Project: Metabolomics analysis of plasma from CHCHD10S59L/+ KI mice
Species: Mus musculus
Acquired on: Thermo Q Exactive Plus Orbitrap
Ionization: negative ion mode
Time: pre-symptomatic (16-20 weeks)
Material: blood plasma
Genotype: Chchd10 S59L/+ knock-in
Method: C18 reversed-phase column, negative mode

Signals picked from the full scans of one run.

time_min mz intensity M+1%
14.20 526.352 6.2e5 -
14.20 704.416 5.0e5 38
14.20 690.436 1.9e5 54
14.20 401.291 1.8e5 34
14.20 114.933 7.4e5 -
14.20 419.317 5.8e5 33
14.20 102.956 5.3e5 -
14.20 184.915 3.5e5 -
14.20 572.293 3.3e5 -
14.21 415.208 1.2e6 24
14.21 409.191 6.6e5 22
14.21 483.196 4.8e5 24
14.21 477.179 4.7e5 23
14.21 343.995 2.3e5 -
14.21 545.167 3.6e5 25
14.21 115.932 3.4e5 -
14.21 551.183 3.1e5 25
14.21 115.907 2.7e5 -
14.21 427.164 2.2e5 23
14.21 619.171 2.2e5 -
14.21 331.123 1.8e5 -
14.21 112.996 1.8e5 -
14.21 466.167 1.7e5 33
14.22 408.162 2.9e5 30
14.22 613.154 2.7e5 38
14.24 571.290 1.1e6 -
14.24 114.989 1.8e5 -
14.24 405.302 1.7e5 29
14.25 89.023 1.0e6 4
14.26 354.302 2.8e5 27
14.26 342.873 2.0e5 -
14.27 100.932 6.0e5 -
14.27 102.956 4.8e5 -
14.27 164.926 3.6e5 -
14.27 429.302 1.8e5 29
14.29 433.333 8.2e5 33
14.30 491.323 3.7e5 34
14.30 501.321 1.9e5 42
14.30 115.906 2.0e5 -
14.31 114.933 6.9e5 -
